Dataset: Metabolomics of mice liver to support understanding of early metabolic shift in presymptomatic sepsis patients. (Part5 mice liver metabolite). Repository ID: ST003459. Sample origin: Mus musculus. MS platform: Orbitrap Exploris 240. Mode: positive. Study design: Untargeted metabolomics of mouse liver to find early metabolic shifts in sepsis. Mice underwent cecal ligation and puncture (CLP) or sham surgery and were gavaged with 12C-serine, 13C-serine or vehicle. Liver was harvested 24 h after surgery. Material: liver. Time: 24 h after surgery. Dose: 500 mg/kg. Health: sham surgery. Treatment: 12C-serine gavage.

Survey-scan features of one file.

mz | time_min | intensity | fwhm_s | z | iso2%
790.922 | 9.27 | 2.7e5 | 9 | - | -
81.070 | 9.27 | 2.2e5 | 19 | - | -
792.196 | 9.27 | 2.2e5 | 5 | - | -
709.485 | 9.28 | 5.6e5 | 7 | - | -
834.566 | 9.28 | 4.4e5 | 7 | - | -
787.760 | 9.28 | 4.2e5 | 11 | 3 | -
310.238 | 9.28 | 4.2e5 | 3 | - | -
834.099 | 9.28 | 3.9e5 | 14 | - | -
675.509 | 9.28 | 3.3e5 | 12 | - | -
835.508 | 9.28 | 2.7e5 | 7 | - | -
637.469 | 9.28 | 2.4e5 | 21 | 2 | -
749.139 | 9.28 | 2.0e5 | 6 | - | -
792.141 | 9.28 | 2.0e5 | 6 | - | -
788.260 | 9.29 | 5.9e5 | 3 | - | -
233.190 | 9.29 | 4.0e5 | 4 | - | -
835.630 | 9.29 | 2.8e5 | 5 | - | -
742.824 | 9.29 | 2.8e5 | 6 | - | -
655.512 | 9.29 | 2.8e5 | 3 | - | -
742.719 | 9.29 | 2.5e5 | 9 | - | -
789.364 | 9.29 | 2.2e5 | 7 | - | -
886.416 | 9.30 | 4.5e5 | 7 | - | -
710.385 | 9.30 | 3.0e5 | 16 | - | -
789.146 | 9.30 | 2.7e5 | 5 | - | -
789.315 | 9.30 | 2.6e5 | 4 | - | -
373.306 | 9.31 | 6.9e5 | 4 | - | -
835.568 | 9.31 | 1.6e5 | 4 | - | -
366.865 | 9.32 | 1.0e5 | 4 | - | -
835.743 | 9.34 | 1.7e5 | 4 | - | -
945.506 | 9.34 | 1.6e5 | 4 | - | -
429.319 | 9.35 | 6.4e5 | 4 | - | -
531.257 | 9.35 | 5.1e5 | 4 | - | -
444.808 | 9.35 | 1.2e5 | 4 | - | -
241.216 | 9.35 | 1.0e5 | 6 | - | -
387.274 | 9.36 | 6.0e5 | 9 | 1 | -
788.317 | 9.36 | 2.4e5 | 5 | - | -
399.270 | 9.36 | 1.4e5 | 7 | - | -
282.883 | 9.37 | 1.2e5 | 10 | - | -
623.453 | 9.38 | 1.9e5 | 9 | - | -
390.358 | 9.39 | 5.4e5 | 11 | 1 | -
253.216 | 9.39 | 2.1e5 | 5 | - | -
355.285 | 9.39 | 1.2e5 | 6 | - | -
395.277 | 9.39 | 1.2e5 | 3 | - | -
168.920 | 9.39 | 9.1e4 | 3 | - | -
443.240 | 9.40 | 1.8e5 | 5 | - | -
416.354 | 9.40 | 1.4e5 | 8 | - | -
146.081 | 9.40 | 1.3e5 | 9 | - | -
392.288 | 9.40 | 1.1e5 | 6 | - | -
248.900 | 9.40 | 1.0e5 | 12 | - | -
739.606 | 9.41 | 6.0e5 | 9 | 1 | -
473.345 | 9.41 | 2.5e5 | 3 | - | -
225.132 | 9.41 | 9.2e4 | 6 | - | -
271.190 | 9.42 | 4.2e5 | 4 | - | -
402.339 | 9.42 | 3.3e5 | 9 | - | -
719.446 | 9.42 | 2.9e5 | 7 | 2 | -
741.459 | 9.42 | 2.1e5 | 6 | 2 | -
293.172 | 9.42 | 1.9e5 | 3 | - | -
413.251 | 9.42 | 1.8e5 | 3 | - | -
344.226 | 9.43 | 3.4e5 | 9 | - | -
267.268 | 9.43 | 3.3e5 | 12 | - | -
349.181 | 9.43 | 1.4e5 | 3 | - | -
476.307 | 9.43 | 1.1e5 | 12 | - | -
381.329 | 9.43 | 1.0e5 | 6 | - | -
364.227 | 9.45 | 1.8e5 | 7 | - | -
393.309 | 9.45 | 1.6e5 | 3 | - | -
117.091 | 9.45 | 1.1e5 | 3 | - | -
206.089 | 9.45 | 9.4e4 | 4 | - | -
675.419 | 9.46 | 6.4e5 | 7 | 2 | -
697.432 | 9.46 | 3.9e5 | 8 | 2 | -
601.440 | 9.46 | 2.3e5 | 12 | - | -
209.190 | 9.46 | 1.3e5 | 7 | - | -
759.573 | 9.47 | 1.9e5 | 18 | - | -
150.027 | 9.47 | 1.0e5 | 9 | - | -
615.455 | 9.49 | 2.8e5 | 17 | - | -
115.039 | 9.49 | 1.5e5 | 13 | - | -
601.941 | 9.49 | 1.2e5 | 9 | - | -
782.569 | 9.49 | 1.2e5 | 42 | - | -
252.997 | 9.50 | 1.1e5 | 17 | - | -
704.516 | 9.51 | 1.5e5 | 3 | - | -
144.066 | 9.51 | 1.1e5 | 3 | - | -
616.462 | 9.52 | 2.6e5 | 5 | - | -
615.957 | 9.52 | 1.9e5 | 18 | - | -
660.489 | 9.52 | 1.8e5 | 3 | - | -
434.277 | 9.53 | 1.2e5 | 5 | - | -
85.101 | 9.53 | 8.6e4 | 8 | - | -
269.209 | 9.54 | 3.1e5 | 5 | - | -
280.225 | 9.54 | 2.4e5 | 6 | - | -
572.437 | 9.54 | 2.4e5 | 4 | - | -
361.222 | 9.54 | 2.1e5 | 7 | - | -
264.253 | 9.54 | 2.0e5 | 3 | - | -
143.070 | 9.54 | 9.5e4 | 5 | - | -
528.411 | 9.55 | 2.9e5 | 4 | - | -
491.308 | 9.55 | 9.5e4 | 11 | - | -
579.929 | 9.55 | 9.0e4 | 3 | - | -
484.384 | 9.57 | 3.1e5 | 4 | - | -
600.468 | 9.58 | 7.0e5 | 4 | 1 | -
308.280 | 9.58 | 4.6e5 | 4 | - | -
440.358 | 9.58 | 4.2e5 | 4 | - | -
396.332 | 9.58 | 4.0e5 | 4 | - | -
352.306 | 9.58 | 3.7e5 | 4 | - | -
335.279 | 9.58 | 3.6e5 | 4 | - | -
